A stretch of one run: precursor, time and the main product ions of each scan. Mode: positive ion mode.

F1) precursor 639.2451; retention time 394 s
{"ions": [[458.2043, 225], [515.2042, 236], [545.2139, 254], [561.2123, 999], [562.2136, 225], [589.2074, 478], [607.2492, 325], [621.2341, 916], [622.2343, 484], [639.2374, 823]]}

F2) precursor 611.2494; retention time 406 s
{"ions": [[283.1328, 58], [295.1085, 67], [428.1645, 64], [549.2489, 233], [551.2215, 276], [552.2371, 113], [580.2590, 77], [591.2563, 87], [609.2709, 597], [611.2529, 999]]}

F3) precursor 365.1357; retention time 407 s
{"ions": [[173.1358, 94], [201.1671, 85], [225.0526, 94], [227.0557, 89], [284.2983, 95], [309.1129, 130], [316.1633, 157], [330.3148, 86], [363.2187, 104], [365.1364, 999]]}

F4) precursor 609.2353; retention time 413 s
{"ions": [[521.2120, 223], [538.2667, 111], [549.2167, 424], [549.2432, 346], [550.2203, 142], [565.2463, 94], [581.2347, 374], [582.2423, 130], [591.2567, 98], [609.2341, 999]]}

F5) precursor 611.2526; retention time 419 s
{"ions": [[517.2242, 999], [518.2275, 343], [536.2330, 196], [536.2565, 206], [549.2512, 277], [565.2408, 259], [567.2582, 416], [579.2223, 211], [609.2738, 829], [611.2450, 432]]}

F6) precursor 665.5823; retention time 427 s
{"ions": [[184.0716, 999], [219.2231, 96], [351.2991, 193], [353.2912, 108], [369.3105, 100], [383.3185, 101], [565.2392, 123], [582.2344, 140], [651.2577, 123], [665.5859, 153]]}

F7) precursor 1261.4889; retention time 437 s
{"ions": [[623.2493, 999], [624.2562, 381], [625.2731, 146], [626.2806, 139], [639.2460, 435], [640.2455, 240], [641.2551, 100], [645.2280, 161], [1023.9436, 67], [1188.0980, 79]]}

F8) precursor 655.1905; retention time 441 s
{"ions": [[352.3074, 77], [370.3034, 90], [495.1565, 71], [595.1697, 999], [596.1708, 438], [597.1619, 372], [598.1771, 156], [599.1639, 190], [626.1470, 216], [628.1525, 102]]}

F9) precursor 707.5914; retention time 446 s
{"ions": [[184.0749, 683], [233.2256, 430], [393.3100, 403], [411.3216, 613], [429.3385, 670], [537.4950, 505], [563.5007, 872], [564.5067, 999], [705.4363, 426], [707.5928, 939]]}

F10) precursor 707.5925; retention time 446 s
{"ions": [[184.0779, 323], [239.2395, 268], [393.3082, 408], [394.3024, 310], [411.3206, 400], [412.3119, 371], [429.3311, 553], [563.5015, 999], [564.5126, 706], [707.5984, 352]]}

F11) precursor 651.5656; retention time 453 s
{"ions": [[184.0714, 374], [333.2903, 200], [337.2843, 183], [351.2985, 999], [352.2869, 601], [369.3099, 676], [371.3224, 177], [566.2397, 224], [593.3016, 192], [651.5726, 402]]}

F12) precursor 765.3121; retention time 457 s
{"ions": [[184.0735, 167], [509.3309, 80], [531.2376, 149], [559.2368, 259], [591.2600, 999], [592.2608, 154], [603.5386, 81], [623.2377, 172], [625.5286, 148], [765.3149, 783]]}

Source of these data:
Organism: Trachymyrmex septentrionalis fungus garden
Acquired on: maXis
Method: C18 reversed phase, ESI, maXis Q-TOF
Material: fungus garden
Extract: dichloromethane/methanol
Study: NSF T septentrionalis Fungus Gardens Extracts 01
